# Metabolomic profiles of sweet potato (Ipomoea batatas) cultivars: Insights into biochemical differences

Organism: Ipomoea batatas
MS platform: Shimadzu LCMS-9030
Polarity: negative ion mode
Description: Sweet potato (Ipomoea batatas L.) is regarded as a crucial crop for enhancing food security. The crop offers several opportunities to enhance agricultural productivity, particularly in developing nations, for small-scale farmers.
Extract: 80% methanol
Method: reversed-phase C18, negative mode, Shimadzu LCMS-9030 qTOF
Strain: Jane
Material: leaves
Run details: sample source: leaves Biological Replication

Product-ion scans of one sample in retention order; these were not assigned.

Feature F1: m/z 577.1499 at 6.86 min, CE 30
125.0241   741
148.9912   966
152.9861   1250
164.9860   2838
206.9966   1026
225.0074   9999
243.0177   538
277.2173   1134
299.0444   2404
577.1580   1369

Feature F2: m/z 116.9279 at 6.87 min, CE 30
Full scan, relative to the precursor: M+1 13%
100.9248   9999

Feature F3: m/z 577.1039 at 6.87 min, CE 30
125.0243   636
148.9909   925
152.9861   1188
164.9859   2701
206.9968   950
225.0073   9999
225.0986   435
243.0188   432
277.2177   1017
299.0443   2563

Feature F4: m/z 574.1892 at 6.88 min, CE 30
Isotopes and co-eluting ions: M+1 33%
100.9319   8114
205.9321   4150
236.9247   4641
400.2283   8188
448.1361   5209
465.1348   7319
466.1501   4943
483.1514   9999
508.1455   9696
556.1801   4868

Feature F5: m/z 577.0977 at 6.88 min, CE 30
125.0240   796
134.9754   428
148.9910   972
152.9861   1098
164.9858   2652
206.9969   1107
225.0074   9999
243.0184   418
277.2173   1119
299.0441   2471

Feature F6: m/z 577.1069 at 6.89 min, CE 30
125.0239   824
134.9750   475
148.9913   775
152.9859   1251
164.9862   2414
206.9967   1104
225.0073   9999
243.0175   431
277.2176   1151
299.0446   2450

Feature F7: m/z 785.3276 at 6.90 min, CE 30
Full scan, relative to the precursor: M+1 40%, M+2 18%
100.9328   3816
130.9436   9999

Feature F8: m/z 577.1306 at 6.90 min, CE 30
125.0236   693
148.9906   728
152.9859   1016
164.9861   2814
206.9970   1179
225.0074   9999
277.2174   1194
299.0451   2471

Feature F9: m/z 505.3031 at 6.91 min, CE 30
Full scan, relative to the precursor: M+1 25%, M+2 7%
113.0236   1155
152.9939   250
205.0703   748
249.0623   1153
255.1913   236
255.2327   9999
267.0728   499
277.2169   2927
280.2351   1439
505.3032   1457

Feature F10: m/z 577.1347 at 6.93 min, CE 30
125.0241   889
134.9753   530
148.9911   770
152.9858   1122
164.9858   2899
206.9966   1151
225.0074   9999
277.2171   1339
299.0446   2878
577.1298   1411

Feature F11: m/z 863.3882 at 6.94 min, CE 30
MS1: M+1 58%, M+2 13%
135.0455   1041
152.9951   2242
173.0455   1658
179.0361   1158
335.0810   924
431.2205   4836
513.1029   1061
527.3058   792
701.3547   9999
863.3865   3974

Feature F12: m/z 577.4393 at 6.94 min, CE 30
125.0239   851
134.9758   551
148.9907   737
152.9863   1129
164.9862   3290
206.9965   1272
225.0074   9999
277.2181   1181
299.0445   3142
577.4371   1955

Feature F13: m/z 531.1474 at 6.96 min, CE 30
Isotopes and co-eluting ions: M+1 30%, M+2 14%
178.8842   9999
196.8959   1819

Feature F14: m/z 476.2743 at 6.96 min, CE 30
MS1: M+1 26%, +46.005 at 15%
152.9947   842
154.9991   576
171.0044   548
196.0241   246
196.0392   839
279.2337   9999
280.2590   479
476.2675   1495

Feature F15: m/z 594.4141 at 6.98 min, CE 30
152.9953   7109
153.9998   864
223.0010   677
241.0117   5112
242.0160   2003
277.2171   4351
278.2205   9999
315.0483   3340
316.0529   1552
414.2138   1714

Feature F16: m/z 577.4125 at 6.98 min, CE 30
125.0238   810
148.9911   887
152.9865   807
164.9856   2870
206.9965   1261
225.0073   9999
277.2177   1087
299.0443   2415
409.2959   518
577.4129   1693

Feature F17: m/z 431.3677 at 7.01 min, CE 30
150.9798   341
152.9955   9999
153.0688   233
153.0797   213
171.0064   278

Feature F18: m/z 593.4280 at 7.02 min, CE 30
152.9957   5771
153.0727   298
223.0010   451
241.0122   5327
277.2173   9999
277.3355   265
315.0487   3191
413.2091   961

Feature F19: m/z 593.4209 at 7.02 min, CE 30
152.9954   5654
223.0017   474
241.0119   4509
259.0220   204
277.2175   9999
277.3061   256
277.3288   300
315.0490   3244
413.2107   918

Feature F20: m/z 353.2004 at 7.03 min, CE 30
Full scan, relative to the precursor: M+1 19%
173.0447   1132
191.0569   1472
353.1998   9999

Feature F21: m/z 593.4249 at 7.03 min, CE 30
152.9955   6137
223.0012   378
241.0117   4790
277.2175   9999
277.3191   242
277.3359   203
315.0495   3076
333.0605   258
413.2104   1335
593.4286   224

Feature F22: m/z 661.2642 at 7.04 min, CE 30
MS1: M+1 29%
152.9950   1677
241.0128   1289
262.2280   234
277.2170   2040
315.0483   963
413.2124   633
593.2752   9999

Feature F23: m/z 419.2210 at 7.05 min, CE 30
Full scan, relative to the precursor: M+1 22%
152.9951   2005
251.2014   9999

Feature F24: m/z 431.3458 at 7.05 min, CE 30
150.9797   237
152.9955   9999
153.0696   252
153.0815   229
171.0062   301

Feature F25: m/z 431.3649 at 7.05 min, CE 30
150.9798   325
152.9955   9999
153.0701   253
171.0059   306

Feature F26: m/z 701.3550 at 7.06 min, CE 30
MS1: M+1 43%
173.0451   9999
351.0715   2274
701.3541   6694

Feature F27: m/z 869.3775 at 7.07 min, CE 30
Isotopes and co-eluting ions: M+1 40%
173.0464   2605
351.0725   5707
517.3016   757
869.3696   9999

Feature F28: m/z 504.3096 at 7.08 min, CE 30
279.2332   9999

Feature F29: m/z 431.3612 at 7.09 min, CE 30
150.9799   307
152.9954   9999
153.0750   348
171.0065   226
277.2171   228

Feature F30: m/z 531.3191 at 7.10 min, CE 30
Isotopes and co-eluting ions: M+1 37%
113.0233   1289
127.8265   1213
178.8838   9999
196.8965   1515
281.2482   5371
531.3163   1191

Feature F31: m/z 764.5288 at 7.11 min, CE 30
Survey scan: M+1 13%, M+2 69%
563.6544   9999
764.5269   5649

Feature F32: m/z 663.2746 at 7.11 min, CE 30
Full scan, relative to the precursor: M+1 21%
152.9949   3298
315.0505   1587
595.2898   9999

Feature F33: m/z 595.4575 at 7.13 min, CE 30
152.9953   9999
153.0702   290
153.0811   263
171.0062   442
223.0012   1556
241.0120   4043
259.0232   385
279.2331   9340
315.0488   3464
333.0598   300

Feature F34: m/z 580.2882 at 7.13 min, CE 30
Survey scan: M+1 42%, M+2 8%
148.9917   101
152.9869   162
164.9865   302
225.0071   1009
226.0111   235
243.0202   107
280.2357   134
299.0435   158
300.0433   96
580.2893   9999

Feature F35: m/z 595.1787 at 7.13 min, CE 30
152.9955   9999
153.0699   224
171.0059   411
223.0011   1711
241.0121   3523
259.0223   352
279.2331   8598
279.3374   446
315.0489   3759
333.0605   326

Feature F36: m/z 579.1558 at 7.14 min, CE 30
125.0237   726
148.9904   638
152.9852   1276
164.9861   2324
206.9961   773
225.0076   9999
243.0174   1015
279.2333   1272
299.0439   2426
579.1635   887

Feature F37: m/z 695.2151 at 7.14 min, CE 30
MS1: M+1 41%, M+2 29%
152.9943   2575
242.9598   2243
259.0195   2243
262.9393   2693
324.9427   6640
499.1508   4458
516.1606   5034
525.1730   5048
659.1924   8608
695.2126   9999

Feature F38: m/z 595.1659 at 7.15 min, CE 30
152.9954   9999
171.0062   408
223.0014   1692
241.0117   3823
259.0225   346
279.2331   9633
279.3336   213
279.3457   217
315.0488   3784
333.0598   308

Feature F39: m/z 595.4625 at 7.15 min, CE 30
152.9955   9999
153.0701   230
171.0063   361
223.0015   1725
241.0119   3740
259.0225   316
279.2332   9540
279.3376   479
315.0488   3779
333.0589   298

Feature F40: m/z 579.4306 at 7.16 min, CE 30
125.0240   515
148.9914   698
152.9853   1110
164.9858   2082
206.9974   1261
225.0076   9999
243.0186   900
279.2333   1175
299.0447   2251
579.4299   1156

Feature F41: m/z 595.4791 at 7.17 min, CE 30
152.9954   9999
153.0659   245
171.0064   330
223.0014   1678
241.0117   3994
259.0223   333
279.2330   9779
279.3383   485
315.0489   3774
333.0594   316

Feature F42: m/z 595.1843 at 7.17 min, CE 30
152.9954   9999
171.0063   384
223.0013   1617
241.0120   4008
259.0227   347
279.2330   9579
279.3479   215
315.0489   3806
333.0596   330

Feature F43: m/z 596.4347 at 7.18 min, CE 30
152.9954   9999
153.0700   541
153.9991   1180
223.0014   1402
241.0115   3383
242.0159   986
279.2330   3481
280.2365   6762
315.0484   2568
316.0529   1348

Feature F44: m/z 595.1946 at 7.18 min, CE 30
152.9954   9999
171.0060   355
223.0012   1649
241.0118   3737
259.0227   296
279.2331   9154
315.0489   3610
333.0592   277

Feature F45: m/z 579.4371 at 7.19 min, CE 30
125.0237   771
148.9908   872
152.9857   1434
164.9861   2792
206.9968   1108
225.0074   9999
243.0187   670
279.2332   1467
299.0444   2270
579.4371   3582

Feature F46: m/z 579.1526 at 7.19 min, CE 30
125.0242   630
148.9910   628
152.9857   959
164.9863   1928
182.9986   456
206.9965   1102
225.0076   9999
243.0179   924
279.2332   1655
299.0441   2549

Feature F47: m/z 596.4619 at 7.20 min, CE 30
152.9955   9999
153.0729   583
153.9986   1413
223.0016   1789
241.0119   3242
242.0155   1583
279.2332   4648
280.2364   7651
315.0485   2632
316.0530   1727

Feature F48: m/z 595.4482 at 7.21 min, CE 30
152.9955   9999
171.0064   311
223.0013   1548
241.0118   3855
259.0226   340
279.2331   8998
279.3325   220
279.3476   219
315.0488   3818
333.0595   275

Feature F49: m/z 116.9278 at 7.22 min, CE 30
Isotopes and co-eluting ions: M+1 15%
100.9255   9999

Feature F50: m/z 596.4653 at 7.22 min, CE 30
152.9954   9999
153.9986   1356
223.0012   1744
224.0055   477
241.0119   3855
242.0155   973
279.2331   3647
280.2365   7353
315.0492   2812
316.0520   1516

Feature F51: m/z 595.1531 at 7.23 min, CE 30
152.9955   9999
171.0060   287
223.0013   1507
241.0119   3632
259.0231   321
279.2331   8881
279.3315   218
315.0491   3559
333.0598   326

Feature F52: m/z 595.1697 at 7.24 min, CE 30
152.9955   9999
171.0060   410
223.0014   1708
241.0119   3781
259.0230   366
279.2331   9228
279.3323   210
315.0486   3620
333.0589   344

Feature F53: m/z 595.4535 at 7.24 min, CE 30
152.9954   9999
153.0697   245
171.0059   379
223.0012   1717
241.0119   4028
259.0226   349
279.2330   9838
279.3416   374
315.0486   3508
333.0606   356

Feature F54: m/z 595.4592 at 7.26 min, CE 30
152.9955   9999
153.0810   219
171.0065   374
223.0013   1712
241.0119   3933
259.0232   282
279.2330   9433
279.3373   506
315.0490   3447
333.0582   282

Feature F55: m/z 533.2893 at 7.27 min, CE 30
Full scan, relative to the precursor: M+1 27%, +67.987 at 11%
152.9955   9999
171.0062   814
178.8838   1011

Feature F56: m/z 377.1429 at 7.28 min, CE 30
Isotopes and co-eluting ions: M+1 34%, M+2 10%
100.9328   2678
116.9280   9999
127.9559   397

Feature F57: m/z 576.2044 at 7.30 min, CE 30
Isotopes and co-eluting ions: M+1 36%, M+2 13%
164.9041   2776
205.9321   3403
206.9171   2949
236.9258   4348
402.2399   3152
467.1529   3630
468.1630   5644
485.1651   9999
540.1824   4184
576.2028   5165

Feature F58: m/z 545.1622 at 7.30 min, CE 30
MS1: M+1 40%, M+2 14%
164.9051   8896
167.0116   2863
178.8837   8734
178.9195   3518
193.9077   9999
194.9149   5864
250.9417   3908
266.9374   2881
477.2798   5478
545.1620   2888

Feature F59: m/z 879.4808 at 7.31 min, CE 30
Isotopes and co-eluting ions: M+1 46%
152.9956   3374
171.0065   357
277.2175   1206
433.2365   9999
433.3621   246
445.2353   2224

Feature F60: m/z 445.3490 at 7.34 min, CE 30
110.9850   227
185.0218   391
277.2176   9999
